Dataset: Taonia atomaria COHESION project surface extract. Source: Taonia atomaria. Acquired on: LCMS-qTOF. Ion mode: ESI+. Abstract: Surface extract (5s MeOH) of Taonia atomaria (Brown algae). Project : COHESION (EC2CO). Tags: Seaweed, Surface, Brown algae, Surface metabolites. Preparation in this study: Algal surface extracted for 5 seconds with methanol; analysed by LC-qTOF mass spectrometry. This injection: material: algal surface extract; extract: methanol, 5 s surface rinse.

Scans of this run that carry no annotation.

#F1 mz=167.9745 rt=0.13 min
strong (>30%): 116.9666 149.0232
medium (5-30%): 80.9449 98.9555 121.0289 128.9505 130.9817 131.9536 134.9766 139.9827 144.9611 146.0299 146.9608 150.0269 154.9698 167.9772
weak (<5%): 117.9664 126.9500

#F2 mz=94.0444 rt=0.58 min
strong (>30%): 71.0292 80.0345
medium (5-30%): 58.9978 62.0239 72.0279 77.0083 81.0334 82.0136 89.0397
weak (<5%): 60.0216 69.0271 78.0325 83.0378

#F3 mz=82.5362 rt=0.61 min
strong (>30%): 71.0293 80.0343
medium (5-30%): 81.0333
weak (<5%): 69.0261

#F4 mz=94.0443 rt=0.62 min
strong (>30%): 77.0081 80.0348 89.0398
medium (5-30%): 58.9979 71.0295 83.0381 92.0431
weak (<5%): 59.9982 82.0140 87.0425

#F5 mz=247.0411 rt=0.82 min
strong (>30%): 144.9973 205.0677
medium (5-30%): 99.0426 112.9691 126.9864 130.9815 142.9995 154.9925 164.9196 168.0123 197.9903 199.9884 200.0934 229.0317 247.0415
weak (<5%): 124.9704 136.9207 179.9852

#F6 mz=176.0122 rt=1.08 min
strong (>30%): 97.0074 106.9920 116.9759 125.0024
medium (5-30%): 78.9971 130.0081 143.0137 146.0304 148.0187 152.9966
weak (<5%): 56.9657 97.9690 118.0355 120.0226 123.0140 131.9751 134.9868

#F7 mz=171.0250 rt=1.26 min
strong (>30%): 55.9340 88.0134 97.0082 104.0099 110.0080 113.9650 116.9669 118.0342 122.0192 123.0130 125.0020 128.0193 128.9503 130.9811 146.0288 146.9614 148.0195 150.0135

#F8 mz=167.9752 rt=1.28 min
strong (>30%): 149.0235
medium (5-30%): 80.9450 116.9662 121.0282 139.9821 144.9616 150.0266
weak (<5%): 65.0391 98.9552 118.0349 120.0806 123.0151 130.9816 134.9770 138.9915 146.0304 146.9617 154.9697

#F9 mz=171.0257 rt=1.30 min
strong (>30%): 97.0076 110.0091 116.9664 118.0347 122.0186 128.9506 130.9815 132.0034 146.0295 146.9612 148.0279 150.0134
medium (5-30%): 82.9423 88.0138 99.0027 104.0094 125.0016 147.0311

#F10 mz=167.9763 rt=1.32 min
strong (>30%): 149.0232
medium (5-30%): 80.9447 116.9665 121.0281 139.9826 146.0299 150.0273
weak (<5%): 65.0388 93.0336 98.9560 110.0087 118.0354 126.9509 128.9507 130.9820 134.9774 144.9604 167.9783

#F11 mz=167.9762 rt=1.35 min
strong (>30%): 149.0232
medium (5-30%): 80.9449 98.9556 116.9665 121.0282 144.9611 150.0271
weak (<5%): 65.0386 93.0331 120.0798 130.9819 134.9767 139.9819 146.0298 146.9613

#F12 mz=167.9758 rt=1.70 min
strong (>30%): 149.0232
medium (5-30%): 80.9451 116.9661 121.0286 139.9818 144.9606 150.0268
weak (<5%): 65.0388 93.0335 98.9558 122.0315 126.9506 130.9823 134.9763 146.0300 146.9613 154.9690 167.9765

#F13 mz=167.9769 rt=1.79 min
strong (>30%): 149.0230
medium (5-30%): 80.9451 98.9556 116.9658 121.0283 139.9823 144.9607 150.0260
weak (<5%): 84.9593 93.0332 114.9706 122.0315 126.9514 134.9762 146.0297 146.9617 154.9686 167.9770

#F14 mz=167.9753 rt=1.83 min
strong (>30%): 149.0232
medium (5-30%): 80.9453 116.9661 121.0287 139.9825 144.9610 150.0265
weak (<5%): 65.0379 98.9554 110.0088 114.9704 126.9514 128.9503 130.9821 134.9763 146.0295 154.9687 167.9766

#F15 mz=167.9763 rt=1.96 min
strong (>30%): 149.0232
medium (5-30%): 80.9451 98.9560 116.9662 121.0281 139.9821 144.9612 146.0300 150.0260
weak (<5%): 65.0387 93.0335 115.9700 118.0349 126.9505 138.9894 146.9609 154.9694 167.9766

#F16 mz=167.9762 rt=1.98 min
strong (>30%): 149.0232
medium (5-30%): 80.9448 98.9555 116.9662 121.0284 139.9826 144.9613 146.0309 150.0274
weak (<5%): 93.0332 122.0309 123.0145 126.9504 128.0190 128.9503 134.9763 146.9605 154.9693

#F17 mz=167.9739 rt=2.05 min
strong (>30%): 149.0233
medium (5-30%): 80.9451 98.9556 116.9661 121.0281 134.9767 139.9820 144.9611 146.0297 150.0264
weak (<5%): 65.0382 93.0335 122.0192 126.9501 154.9695 167.9764

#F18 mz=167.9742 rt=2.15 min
strong (>30%): 149.0232
medium (5-30%): 80.9449 98.9553 116.9660 121.0283 139.9821 144.9609 146.0296 150.0265
weak (<5%): 65.0388 93.0339 114.9705 117.9662 126.9510 128.9506 134.9766 154.9690 167.9770

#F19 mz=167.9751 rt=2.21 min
strong (>30%): 149.0231
medium (5-30%): 80.9450 98.9556 116.9660 121.0282 139.9821 144.9609 150.0268 154.9689
weak (<5%): 65.0382 115.9698 121.9709 126.9510 128.9504 130.9820 134.9766 146.0294 167.9775

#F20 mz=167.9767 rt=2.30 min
strong (>30%): 149.0231
medium (5-30%): 80.9451 98.9557 116.9660 121.0280 139.9816 144.9607 150.0266 154.9688
weak (<5%): 65.0384 115.9704 118.0343 123.0143 126.9502 128.0198 134.9763 146.0298 167.9773

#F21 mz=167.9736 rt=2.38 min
strong (>30%): 116.9659 149.0231
medium (5-30%): 80.9452 98.9557 121.0284 126.9506 134.9762 139.9821 144.9608 150.0269 154.9690 167.9767
weak (<5%): 65.0389 114.9705 128.0194 131.9523 138.9903 146.0298

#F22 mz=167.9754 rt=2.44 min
strong (>30%): 116.9660 149.0231
medium (5-30%): 80.9450 98.9556 121.0280 134.9768 139.9818 144.9607 150.0266 154.9692 167.9774
weak (<5%): 93.0340 114.9706 115.9698 126.9501 131.9524 136.9457 146.9596

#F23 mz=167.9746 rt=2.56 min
strong (>30%): 116.9662 149.0232
medium (5-30%): 80.9450 98.9557 121.0280 134.9766 139.9818 144.9609 146.0301 150.0264 154.9694
weak (<5%): 118.0349 126.9504 131.9535 136.9457 143.9653 146.9606 167.9768

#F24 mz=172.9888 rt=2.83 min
strong (>30%): 80.9453 97.0080 99.0030 106.9916 116.9654 122.0193 125.0023 130.9816 132.0031 150.0133
medium (5-30%): 88.0135 88.9817 110.0083 114.9713 131.9533 144.9609 146.0301 148.0189

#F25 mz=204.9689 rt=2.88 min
strong (>30%): 55.9345 105.9349 108.9586 118.9427 123.9457 128.9503 136.9532 146.9620 153.9563 154.9647 158.9775 163.9405 181.9510 184.9694
medium (5-30%): 125.9623 138.9912 141.9575 142.9651

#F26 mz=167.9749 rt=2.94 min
strong (>30%): 116.9662 149.0230
medium (5-30%): 80.9453 98.9558 114.9707 121.0279 126.9506 134.9770 139.9817 144.9609 146.0300 150.0266 154.9691 167.9776
weak (<5%): 65.0387 118.0349 121.9716 146.9602

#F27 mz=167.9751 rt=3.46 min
strong (>30%): 80.9449 116.9659 139.9815 144.9608 149.0231
medium (5-30%): 93.0336 98.9555 114.9706 121.0280 122.0190 126.9500 131.9525 134.9763 146.0294 146.9595 150.0259 154.9688 167.9766

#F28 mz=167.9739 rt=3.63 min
strong (>30%): 116.9663 149.0232
medium (5-30%): 80.9449 98.9556 121.0283 126.9506 134.9765 139.9823 144.9608 146.0292 150.0267 154.9689 167.9771
weak (<5%): 108.9400 117.9660 121.9713 130.9820 142.9655

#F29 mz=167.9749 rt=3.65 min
strong (>30%): 80.9450 116.9660 149.0230
medium (5-30%): 98.9554 121.0283 126.9505 134.9765 139.9817 144.9607 150.0251 154.9686
weak (<5%): 65.0386 108.9398 114.9710 117.9654 130.9812 146.0286 167.9765

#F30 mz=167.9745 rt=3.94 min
strong (>30%): 116.9660 149.0232
medium (5-30%): 80.9448 98.9553 121.0283 126.9501 134.9761 139.9820 144.9610 150.0262 154.9691 167.9769
weak (<5%): 78.9496 108.9395 114.9710 131.9536 136.9461 146.0298

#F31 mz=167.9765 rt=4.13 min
strong (>30%): 116.9662 149.0234
medium (5-30%): 80.9451 98.9557 115.9700 121.0281 126.9504 134.9771 139.9821 144.9607 150.0266 154.9690 167.9781
weak (<5%): 118.0350 130.9816 131.9527 146.0292 146.9605

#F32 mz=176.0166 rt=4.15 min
strong (>30%): 97.0078 106.9919 116.9761 125.0025
medium (5-30%): 78.9970 143.0132 148.0179
weak (<5%): 72.9864 88.9808 120.0242 122.0185 130.0081 131.9743 134.9865 152.9977 158.0027 176.0134

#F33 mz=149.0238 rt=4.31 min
strong (>30%): 65.0386 87.0041 96.0094 97.0078 113.9630 121.0281 122.0190 149.0237
medium (5-30%): 78.9973 93.0334 95.0113 99.0026 105.0143 108.9576 111.0441 117.0139 120.0244 131.9757

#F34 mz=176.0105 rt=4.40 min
strong (>30%): 97.0079 106.9922 116.9763 125.0026
medium (5-30%): 78.9969 130.0086 143.0128 148.0182 152.9968
weak (<5%): 72.9859 86.0183 120.0229 134.9878 158.0018 176.0136

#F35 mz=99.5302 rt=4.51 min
strong (>30%): 60.0444
medium (5-30%): 58.0652 71.0608 97.0071

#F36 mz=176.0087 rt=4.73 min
strong (>30%): 97.0076 106.9920 116.9760 125.0021
medium (5-30%): 78.9967 130.0076 143.0121 148.0180 152.9969
weak (<5%): 56.9649 91.0539 115.0177 120.0228 122.0203 134.9867

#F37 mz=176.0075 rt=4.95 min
strong (>30%): 97.0075 106.9919 116.9763 125.0024
medium (5-30%): 78.9969 143.0128 148.0188 152.9967
weak (<5%): 72.9864 88.9810 130.0085 134.0301 158.0014

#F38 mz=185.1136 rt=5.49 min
strong (>30%): 130.0101 139.0151 149.0237
medium (5-30%): 56.9648 84.9595 93.9887 97.9688 102.9943 111.9993 113.9638 121.0049 126.9673 131.9820 132.9780 141.9782 157.0002
weak (<5%): 130.9815 167.0325

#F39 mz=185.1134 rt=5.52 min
strong (>30%): 130.0098 139.0151 149.0229
medium (5-30%): 84.9598 97.9687 102.9939 111.9990 118.9635 121.0045 130.9808 131.9799 132.9783
weak (<5%): 56.9644 116.9662 140.0185 157.0016 160.9747 167.0340

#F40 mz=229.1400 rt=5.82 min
strong (>30%): 128.9510 145.9295 146.9613 163.9402 181.9510
medium (5-30%): 55.9344 97.9687 105.9350 118.9429 123.9454 135.9454 136.9528 141.9574 153.9560 154.9641 159.9693 167.9769 229.1410

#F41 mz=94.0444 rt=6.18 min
strong (>30%): 53.0399
medium (5-30%): 56.9646 68.0504 81.0342

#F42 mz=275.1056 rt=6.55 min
strong (>30%): 235.0090 253.0187 273.1677
medium (5-30%): 105.0340 149.0222 183.9130 195.9116 201.9218 203.9381 211.0175 213.9223 216.9984 225.0262 231.9305 234.9522 236.0113 243.0324 255.0071

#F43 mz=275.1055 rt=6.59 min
strong (>30%): 213.9228 235.0099 253.0202 273.1689
medium (5-30%): 78.9974 149.0227 193.0103 203.9400 204.9978 208.9601 211.0162 212.9513 216.9977 225.0227 229.0302 231.9341 235.1696 243.0350

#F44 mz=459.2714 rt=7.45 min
strong (>30%): 121.0135 137.0089 171.0141 299.1498
medium (5-30%): 91.0540 153.0040 155.0198 222.0630 222.9906 259.0132 263.1289 279.1230 281.1388 297.1340 300.1512 301.1476 315.1428 459.2744

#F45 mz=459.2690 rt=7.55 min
strong (>30%): 121.0136 137.0084 171.0137 299.1492
medium (5-30%): 91.0545 153.0030 155.0190 172.0139 203.1252 222.0635 263.1281 279.1226 281.1385 282.1414 297.1346 300.1508 301.1475 315.1452

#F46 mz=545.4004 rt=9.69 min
strong (>30%): 210.9978 545.4028
weak (<5%): 62.9814 89.0603 212.0017 229.0088

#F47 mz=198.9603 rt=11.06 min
strong (>30%): 61.0107 106.9494 108.9469 198.9614
medium (5-30%): 103.0216 145.0997 154.9527 156.9518 183.9367 196.9633
weak (<5%): 46.9958 63.0070 64.0143 71.0493 73.0287 118.0437 158.1530

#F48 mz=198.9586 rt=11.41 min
strong (>30%): 61.0109 106.9493 108.9471 198.9606
medium (5-30%): 73.0285 103.0218 154.9523 156.9501 183.9366 196.9633
weak (<5%): 46.9956 64.0149 118.0443

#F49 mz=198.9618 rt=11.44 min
strong (>30%): 61.0107 106.9492 108.9470 198.9610
medium (5-30%): 73.0287 103.0213 156.9505 196.9627
weak (<5%): 46.9957 75.0260 118.0455 136.9418 154.9523

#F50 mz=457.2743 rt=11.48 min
strong (>30%): 457.2769
weak (<5%): 57.0694 62.9826 74.0965 89.0595 109.1010 126.8949 189.0136 210.9984 275.1098 293.1707 314.1641 413.2635 414.2706

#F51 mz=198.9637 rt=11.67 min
strong (>30%): 61.0108 106.9490 108.9469 198.9612
medium (5-30%): 73.0280 103.0211 156.9495 196.9634
weak (<5%): 46.9952 64.0146 118.0441 154.9527 158.1531 183.9367

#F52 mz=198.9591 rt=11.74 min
strong (>30%): 61.0107 106.9492 108.9471 198.9608
medium (5-30%): 103.0216 154.9515 156.9496 183.9369 196.9626
weak (<5%): 46.9952 64.0141 73.0289 75.0270 181.9396

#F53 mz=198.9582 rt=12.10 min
strong (>30%): 61.0107 106.9490 108.9468 198.9611
medium (5-30%): 73.0285 103.0213 154.9523 156.9506 196.9632
weak (<5%): 46.9955 63.0266 71.0489 118.0444 181.9391 183.9380

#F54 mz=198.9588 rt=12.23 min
strong (>30%): 61.0108 106.9493 108.9471
medium (5-30%): 46.9952 103.0212 156.9504 196.9633 198.9606
weak (<5%): 45.0343 63.0266 71.0492 73.0283 75.0254 118.0444 154.9525 181.9385 183.9376

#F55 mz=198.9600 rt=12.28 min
strong (>30%): 61.0108 62.0187 106.9490 108.9469 198.9607
medium (5-30%): 103.0215 154.9525 156.9502 196.9622
weak (<5%): 46.9952 71.0493 73.0281 75.0263 118.0443 134.9439 183.9366

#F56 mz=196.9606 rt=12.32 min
strong (>30%): 61.0109 62.0187 106.9492 108.9471 196.9632
medium (5-30%): 46.9957 72.0810 103.0214 154.9521
weak (<5%): 45.9874 57.0705 63.0264 118.0440 156.9504 181.9396 183.9384

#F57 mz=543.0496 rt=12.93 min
strong (>30%): 210.9978
medium (5-30%): 62.9818 89.0596 133.0860
weak (<5%): 45.0339 177.1122 229.0085 327.2006

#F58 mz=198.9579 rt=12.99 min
strong (>30%): 61.0108 106.9490 108.9472 198.9612
medium (5-30%): 46.9956 103.0216 154.9519 156.9501 196.9630
weak (<5%): 45.9880 71.0485 73.0283 118.0451

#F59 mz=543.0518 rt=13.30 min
strong (>30%): 210.9980
medium (5-30%): 62.9817 89.0599 133.0860 212.0010
weak (<5%): 45.0341 177.1114 196.9626 229.0079 327.2025

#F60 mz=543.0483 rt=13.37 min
strong (>30%): 210.9977
medium (5-30%): 62.9822 89.0598 133.0858 212.0007
weak (<5%): 45.0340 177.1127 229.0079 327.2007

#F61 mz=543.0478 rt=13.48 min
strong (>30%): 210.9978
medium (5-30%): 62.9818 89.0598 133.0856 212.0013
weak (<5%): 45.0341 177.1128 229.0081

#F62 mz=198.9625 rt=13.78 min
strong (>30%): 61.0108 62.0186 106.9492 108.9470 198.9607
medium (5-30%): 46.9956 73.0285 103.0215 156.9498 196.9631
weak (<5%): 63.0070 71.0493 118.0449 154.9521 181.9390 183.9371

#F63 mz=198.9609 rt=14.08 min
strong (>30%): 61.0108 62.0186 106.9493 108.9470 198.9607
medium (5-30%): 73.0284 103.0210 154.9521 156.9499 196.9628
weak (<5%): 45.9878 46.9954 71.0493 181.9396 183.9358

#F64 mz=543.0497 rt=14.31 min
strong (>30%): 210.9974
medium (5-30%): 62.9819 89.0597 133.0858 212.0005
weak (<5%): 45.0337 177.1116 229.0083 327.1996

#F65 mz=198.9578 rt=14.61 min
strong (>30%): 61.0108 106.9491 108.9470 198.9609
medium (5-30%): 46.9953 103.0211 156.9498 196.9632
weak (<5%): 63.0066 71.0493 73.0287 134.9435 154.9521 183.9385

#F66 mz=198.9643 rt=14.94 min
strong (>30%): 61.0108 106.9492 108.9470 198.9610
medium (5-30%): 73.0285 154.9520 156.9502 196.9628
weak (<5%): 46.9958 64.0142 71.0492 181.9394 183.9380

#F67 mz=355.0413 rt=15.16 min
strong (>30%): 189.0159
medium (5-30%): 190.0203 217.0234
weak (<5%): 57.0700 73.0285 89.0592 109.1006 207.0271 352.3574

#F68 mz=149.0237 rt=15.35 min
strong (>30%): 64.9273 121.0287 123.9646 149.0232
medium (5-30%): 93.0333 100.9487 105.9538 133.9598
weak (<5%): 55.0179 82.9382 108.0817 124.9683 146.9808

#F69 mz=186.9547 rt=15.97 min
strong (>30%): 130.0099 139.0152 149.0232
medium (5-30%): 84.9597 93.9890 102.9944 111.9994 116.0129 121.0285 165.9829 167.0343
weak (<5%): 56.9654 107.0076 113.9631 114.9716 137.9865 142.9664 148.0195

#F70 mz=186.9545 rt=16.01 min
strong (>30%): 130.0100 139.0154 149.0232
medium (5-30%): 84.9595 102.9940 111.9991 116.0125 121.0044 131.9743 137.9866 142.9664 165.9824 167.0347
weak (<5%): 56.9651 93.9885 114.9704 116.9715 151.0263
